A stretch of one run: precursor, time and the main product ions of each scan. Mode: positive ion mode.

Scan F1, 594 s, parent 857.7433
n, peak_mz, Relative intensity
1, 89.0600, 6
2, 133.0863, 5
3, 151.0748, 4
4, 165.0912, 100
5, 166.0938, 18
6, 177.0893, 5
7, 179.1088, 6
8, 184.0731, 13
9, 189.0933, 5
10, 203.1047, 4
11, 204.1163, 6
12, 205.1220, 8
13, 263.2422, 6
14, 307.2639, 38
15, 308.2660, 9
16, 309.2734, 6
17, 311.1291, 5
18, 325.1420, 4
19, 427.3597, 7
20, 428.3661, 23
21, 429.3740, 34
22, 430.3701, 9
23, 441.3724, 30
24, 442.3771, 9
25, 443.3929, 15
26, 590.4358, 8
27, 591.4437, 8
28, 592.4385, 4
29, 631.4653, 7
30, 632.4612, 5
31, 673.6059, 4
32, 680.6516, 4
33, 854.7238, 8
34, 855.7052, 7
35, 857.7346, 71

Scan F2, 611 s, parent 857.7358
n, peak_mz, Relative intensity
1, 151.0750, 4
2, 165.0907, 100
3, 166.0931, 8
4, 177.0918, 3
5, 179.1080, 7
6, 184.0717, 3
7, 191.1053, 4
8, 203.1043, 8
9, 204.1136, 3
10, 205.1240, 5
11, 217.1175, 3
12, 231.1398, 4
13, 263.2403, 4
14, 307.2630, 34
15, 308.2684, 7
16, 324.1331, 6
17, 325.1401, 7
18, 415.3571, 4
19, 416.3600, 3
20, 427.3622, 7
21, 428.3609, 26
22, 429.3734, 21
23, 430.3795, 6
24, 441.3737, 28
25, 442.3805, 8
26, 443.3899, 16
27, 444.3948, 4
28, 590.4330, 10
29, 591.4391, 8
30, 592.4352, 5
31, 631.4741, 10
32, 632.4789, 4
33, 680.6448, 3
34, 854.7194, 6
35, 855.7150, 5
36, 857.7372, 79

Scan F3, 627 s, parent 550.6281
n, peak_mz, Relative intensity
1, 431.3527, 5
2, 548.0500, 5
3, 550.6295, 100

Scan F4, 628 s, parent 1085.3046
n, peak_mz, Relative intensity
1, 89.0614, 4
2, 123.1160, 3
3, 133.0853, 23
4, 134.0867, 3
5, 149.1342, 3
6, 175.1492, 3
7, 177.1109, 7
8, 179.1790, 3
9, 189.1654, 3
10, 195.1201, 6
11, 239.1497, 4
12, 245.2271, 15
13, 263.2359, 18
14, 264.2390, 4
15, 281.2453, 4
16, 282.2563, 3
17, 283.1742, 6
18, 307.2626, 100
19, 308.2663, 30
20, 309.2757, 8
21, 311.2920, 3
22, 325.2675, 3
23, 525.2934, 4
24, 831.5440, 3
25, 963.6243, 9
26, 964.6213, 6
27, 1028.7183, 7
28, 1029.0441, 5
29, 1029.3833, 5
30, 1029.7104, 4
31, 1030.0438, 3
32, 1034.7284, 3
33, 1046.9666, 3
34, 1082.8254, 3
35, 1083.2837, 5
36, 1085.3102, 50

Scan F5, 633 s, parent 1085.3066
n, peak_mz, Relative intensity
1, 89.0610, 6
2, 133.0866, 17
3, 137.1293, 4
4, 165.1645, 4
5, 177.1127, 3
6, 193.1565, 3
7, 195.1252, 3
8, 239.1503, 8
9, 245.2270, 12
10, 263.2376, 14
11, 264.2421, 5
12, 281.2411, 3
13, 283.1724, 5
14, 307.2633, 100
15, 308.2659, 21
16, 309.2757, 9
17, 310.2845, 3
18, 311.2939, 4
19, 327.2024, 5
20, 525.3798, 2
21, 547.3917, 3
22, 635.4448, 4
23, 743.4930, 2
24, 787.5169, 4
25, 963.6249, 7
26, 964.6292, 5
27, 1007.6559, 3
28, 1028.3738, 4
29, 1028.7146, 4
30, 1029.0483, 6
31, 1029.3719, 4
32, 1034.7233, 3
33, 1035.3834, 3
34, 1083.3007, 2
35, 1083.7821, 5
36, 1085.3079, 68

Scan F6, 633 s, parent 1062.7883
n, peak_mz, Relative intensity
1, 89.0601, 3
2, 97.1001, 3
3, 131.0708, 3
4, 133.0864, 14
5, 134.0896, 3
6, 151.1510, 3
7, 177.1117, 3
8, 179.1426, 3
9, 195.1246, 5
10, 239.1447, 6
11, 245.2266, 8
12, 246.2303, 3
13, 263.2364, 12
14, 264.2391, 7
15, 281.2522, 5
16, 283.1765, 4
17, 307.2623, 100
18, 308.2661, 31
19, 309.2716, 9
20, 310.2862, 3
21, 327.2025, 3
22, 611.4224, 3
23, 919.5884, 5
24, 920.6030, 3
25, 963.5929, 3
26, 1005.6983, 3
27, 1006.0367, 4
28, 1006.3641, 3
29, 1014.0270, 3
30, 1014.3639, 4
31, 1058.7275, 4
32, 1059.0612, 5
33, 1059.4116, 7
34, 1059.7356, 3
35, 1061.2648, 3
36, 1062.7963, 20

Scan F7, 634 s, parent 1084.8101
n, peak_mz, Relative intensity
1, 89.0600, 2
2, 95.0860, 2
3, 109.0998, 5
4, 123.1188, 3
5, 133.0861, 10
6, 135.1172, 2
7, 163.1501, 4
8, 177.1121, 5
9, 195.1227, 4
10, 239.1432, 4
11, 245.2250, 6
12, 246.2278, 4
13, 261.2204, 3
14, 263.2354, 16
15, 264.2385, 3
16, 283.1738, 3
17, 307.2625, 100
18, 308.2676, 23
19, 309.2763, 9
20, 311.2942, 2
21, 327.1984, 3
22, 333.2797, 3
23, 351.2852, 3
24, 635.4379, 2
25, 963.6182, 5
26, 1007.6460, 3
27, 1028.6971, 3
28, 1029.0509, 4
29, 1029.3795, 4
30, 1030.0607, 3
31, 1030.3851, 2
32, 1082.7687, 2
33, 1083.2804, 2
34, 1084.8092, 30

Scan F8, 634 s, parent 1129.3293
n, peak_mz, Relative intensity
1, 89.0608, 6
2, 109.1015, 2
3, 111.1189, 2
4, 123.1164, 3
5, 133.0849, 14
6, 153.1311, 3
7, 161.1319, 3
8, 165.1307, 3
9, 177.1100, 5
10, 195.1223, 3
11, 239.1493, 5
12, 245.2286, 8
13, 263.2368, 17
14, 264.2409, 3
15, 281.2451, 4
16, 283.1765, 4
17, 284.1928, 2
18, 289.2502, 3
19, 307.2633, 100
20, 308.2669, 21
21, 309.2752, 6
22, 333.2728, 2
23, 351.2718, 2
24, 613.3405, 3
25, 831.5486, 2
26, 1007.6520, 3
27, 1008.6446, 3
28, 1041.2819, 2
29, 1072.7406, 2
30, 1073.0808, 6
31, 1073.7356, 2
32, 1126.3556, 2
33, 1126.8269, 3
34, 1127.4380, 2
35, 1127.7831, 3
36, 1129.3394, 52

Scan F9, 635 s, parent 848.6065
n, peak_mz, Relative intensity
1, 97.1021, 3
2, 109.1072, 3
3, 123.1163, 4
4, 133.0891, 10
5, 149.1312, 3
6, 165.0871, 6
7, 166.0882, 8
8, 177.1069, 4
9, 179.1813, 3
10, 188.1006, 3
11, 195.1263, 6
12, 210.1158, 3
13, 245.2259, 9
14, 246.2345, 3
15, 263.2367, 10
16, 283.1653, 3
17, 307.2633, 100
18, 308.2662, 20
19, 309.2683, 4
20, 311.2975, 4
21, 416.4204, 3
22, 428.3622, 3
23, 450.2357, 3
24, 581.3563, 5
25, 581.8587, 3
26, 657.3588, 3
27, 721.4748, 3
28, 765.5088, 3
29, 833.4368, 3
30, 833.4793, 7
31, 834.4702, 4
32, 848.6011, 23

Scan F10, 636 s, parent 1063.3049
n, peak_mz, Relative intensity
1, 89.0602, 6
2, 123.1164, 2
3, 133.0858, 14
4, 135.1184, 2
5, 137.1336, 4
6, 149.1327, 3
7, 151.1512, 3
8, 161.1312, 2
9, 163.1509, 3
10, 165.1255, 2
11, 177.1109, 6
12, 195.1236, 5
13, 245.2272, 9
14, 263.2368, 16
15, 264.2385, 3
16, 281.2475, 2
17, 283.1790, 3
18, 283.2614, 3
19, 289.2492, 3
20, 305.2466, 2
21, 307.2635, 100
22, 308.2654, 19
23, 309.2765, 5
24, 311.2915, 4
25, 351.2916, 4
26, 439.3461, 2
27, 795.9475, 2
28, 919.5906, 4
29, 1006.0165, 3
30, 1014.0344, 2
31, 1059.0588, 3
32, 1059.4048, 2
33, 1059.7416, 3
34, 1060.0723, 3
35, 1061.2678, 2
36, 1063.2909, 28

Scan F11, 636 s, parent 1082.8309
n, peak_mz, Relative intensity
1, 89.0576, 3
2, 107.0703, 2
3, 121.0997, 2
4, 123.1179, 3
5, 133.0846, 9
6, 151.0999, 3
7, 151.1476, 2
8, 177.1129, 4
9, 193.1562, 3
10, 195.1211, 4
11, 239.1469, 7
12, 245.2257, 9
13, 263.2370, 13
14, 264.2412, 7
15, 281.2410, 2
16, 283.1750, 3
17, 307.2639, 100
18, 308.2671, 21
19, 309.2762, 14
20, 310.2791, 3
21, 311.2980, 2
22, 325.2748, 2
23, 327.2075, 2
24, 351.2887, 2
25, 831.5518, 2
26, 875.5737, 2
27, 963.6219, 5
28, 964.6203, 3
29, 1028.3983, 2
30, 1028.6978, 3
31, 1029.0466, 6
32, 1029.3749, 4
33, 1029.7091, 4
34, 1078.7460, 3
35, 1079.0906, 2
36, 1079.4064, 2

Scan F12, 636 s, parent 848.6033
n, peak_mz, Relative intensity
1, 89.0611, 4
2, 95.0890, 2
3, 123.1171, 3
4, 133.0876, 12
5, 147.1163, 2
6, 161.1319, 3
7, 165.0893, 5
8, 165.1606, 3
9, 166.0918, 4
10, 177.1121, 6
11, 188.1050, 4
12, 232.1281, 3
13, 245.2290, 6
14, 263.2367, 6
15, 307.2637, 100
16, 308.2668, 19
17, 309.2767, 10
18, 428.3654, 2
19, 437.2411, 3
20, 450.2433, 4
21, 472.2561, 2
22, 581.3594, 5
23, 582.3674, 3
24, 613.3382, 3
25, 701.3856, 4
26, 743.4839, 2
27, 745.4141, 3
28, 789.4484, 2
29, 833.4824, 6
30, 848.6063, 33

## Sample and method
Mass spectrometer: maXis
Method: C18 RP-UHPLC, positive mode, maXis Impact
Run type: blank
Project: GFOP - Food - Plate8 normalLQ
Repository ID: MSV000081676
